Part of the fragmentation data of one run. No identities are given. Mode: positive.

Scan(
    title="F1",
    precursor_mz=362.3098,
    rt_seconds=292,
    Mz=np.array([79.0216,252.8776,270.8855,284.2936,285.3024,298.8821]),
    height=np.array([28,4,5,100,14,11])
)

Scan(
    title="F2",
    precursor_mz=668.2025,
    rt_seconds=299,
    Mz=np.array([116.0523,128.1418,172.1124,279.0384,345.1075,464.1075,465.1101,466.1085]),
    height=np.array([9,6,5,7,5,100,20,28])
)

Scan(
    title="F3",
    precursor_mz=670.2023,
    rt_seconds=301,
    Mz=np.array([116.0511,128.1423,172.1136,205.0038,464.1086,465.1090,466.1055,467.1063,468.1037]),
    height=np.array([14,6,8,5,18,21,100,16,16])
)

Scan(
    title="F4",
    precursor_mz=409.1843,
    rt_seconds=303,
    Mz=np.array([88.0214,116.0516,128.1422,148.0248,172.0681,172.1147,204.0838,236.0702,243.2881,270.8954]),
    height=np.array([17,83,19,5,6,100,46,8,6,8])
)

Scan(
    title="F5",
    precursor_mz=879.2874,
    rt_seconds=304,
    Mz=np.array([116.0519,172.1135,471.1030,472.1085,473.1049]),
    height=np.array([24,44,100,16,20])
)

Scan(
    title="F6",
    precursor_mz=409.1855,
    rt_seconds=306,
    Mz=np.array([72.0748,86.0978,115.1221,116.0547,146.1830,172.1179,204.0896,205.0895,252.8779,255.1992]),
    height=np.array([6,6,12,27,29,100,58,5,8,7])
)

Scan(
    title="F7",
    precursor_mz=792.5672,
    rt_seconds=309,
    Mz=np.array([155.0720,183.1030,197.1242,253.1850,283.2134,451.3198,469.3373,487.3489,488.3376,505.3676]),
    height=np.array([8,9,11,13,7,7,30,100,14,12])
)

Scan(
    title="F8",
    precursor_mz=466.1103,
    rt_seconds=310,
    Mz=np.array([116.0546,128.1477,153.0101,162.9589,172.1180,176.9789,205.0084,216.0025,217.0063,357.1931]),
    height=np.array([28,47,44,26,100,31,74,46,35,24])
)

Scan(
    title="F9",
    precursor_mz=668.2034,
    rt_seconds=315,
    Mz=np.array([116.0505,128.1390,279.0452,345.1051,464.1072,465.1107,466.1064]),
    height=np.array([9,4,4,4,100,16,20])
)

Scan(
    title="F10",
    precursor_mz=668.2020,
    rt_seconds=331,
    Mz=np.array([116.0519,128.1421,279.0359,345.1074,464.1079,465.1065,466.1075]),
    height=np.array([10,6,6,5,100,18,11])
)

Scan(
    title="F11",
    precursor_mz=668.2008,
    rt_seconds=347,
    Mz=np.array([116.0525,128.1426,279.0378,464.1075,465.1088,466.1026]),
    height=np.array([7,5,7,100,21,12])
)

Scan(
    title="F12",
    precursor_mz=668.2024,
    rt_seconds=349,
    Mz=np.array([116.0522,128.1443,279.0401,345.1055,464.1088,465.1130,466.1104]),
    height=np.array([8,4,5,7,100,22,14])
)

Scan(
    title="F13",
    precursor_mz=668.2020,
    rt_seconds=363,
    Mz=np.array([116.0516,279.0399,464.1116,465.1153,466.1080]),
    height=np.array([6,8,100,15,11])
)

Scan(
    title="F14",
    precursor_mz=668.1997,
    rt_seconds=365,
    Mz=np.array([116.0525,128.1419,279.0393,464.1105,465.1119,466.1101]),
    height=np.array([4,6,4,100,18,13])
)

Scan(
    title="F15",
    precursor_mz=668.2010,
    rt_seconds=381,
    Mz=np.array([116.0529,128.1421,345.1094,464.1087,465.1115,466.1092]),
    height=np.array([7,6,4,100,19,14])
)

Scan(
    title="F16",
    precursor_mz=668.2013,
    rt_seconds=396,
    Mz=np.array([116.0519,128.1419,279.0357,345.1067,464.1063,465.1083,466.1030]),
    height=np.array([11,7,8,5,100,20,11])
)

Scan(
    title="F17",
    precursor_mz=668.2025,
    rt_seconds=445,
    Mz=np.array([128.1433,279.0359,345.1118,464.1081,465.1065,466.1061]),
    height=np.array([9,7,6,100,18,10])
)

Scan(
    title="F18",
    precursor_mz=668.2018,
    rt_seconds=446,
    Mz=np.array([116.0514,128.1418,279.0376,345.1124,464.1076,465.1102,466.1064]),
    height=np.array([4,5,5,6,100,18,11])
)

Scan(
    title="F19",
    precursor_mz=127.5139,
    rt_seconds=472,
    Mz=np.array([71.9309,72.9396,83.9963,90.9494,96.0002,99.9425,107.9490,112.9589,113.9641,117.9578]),
    height=np.array([100,6,7,15,6,23,24,8,6,6])
)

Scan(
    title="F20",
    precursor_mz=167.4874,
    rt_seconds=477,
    Mz=np.array([87.0268,93.0009,100.0028,100.9964,101.9986,108.0187,109.0092,111.0077,155.0222,155.9551]),
    height=np.array([19,27,73,36,72,100,52,24,26,23])
)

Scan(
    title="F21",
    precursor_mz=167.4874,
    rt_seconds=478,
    Mz=np.array([83.9757,88.0107,92.9919,100.0023,101.9981,102.9696,108.0162,112.9657,120.0069,133.9914]),
    height=np.array([20,20,83,93,100,23,74,29,20,20])
)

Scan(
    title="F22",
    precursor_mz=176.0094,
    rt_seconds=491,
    Mz=np.array([76.9995,77.9872,86.0032,95.0094,95.9970,97.9950,104.0113,116.0051,118.0014,146.0057]),
    height=np.array([14,12,41,100,11,10,19,38,10,11])
)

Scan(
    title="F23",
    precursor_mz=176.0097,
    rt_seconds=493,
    Mz=np.array([72.9936,77.9799,86.0060,86.9884,95.0091,104.0140,116.0052,118.0008,125.0099,146.0041]),
    height=np.array([7,6,46,9,100,46,45,15,11,10])
)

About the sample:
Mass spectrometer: Maxis II HD Bruker q-TOF
Study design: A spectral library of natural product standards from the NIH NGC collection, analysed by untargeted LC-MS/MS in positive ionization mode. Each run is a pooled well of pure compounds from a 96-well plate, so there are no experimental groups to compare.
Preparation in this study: Pooled pure compounds per plate column, analysed by LC-ESI-MS/MS on a Maxis II HD Bruker q-TOF in positive mode with one LC method.
This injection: run type: standard; material: 3-(7-methyloctyl)-3,6-dihydro-1H-furo[3,4-c]furan-4-one
Project: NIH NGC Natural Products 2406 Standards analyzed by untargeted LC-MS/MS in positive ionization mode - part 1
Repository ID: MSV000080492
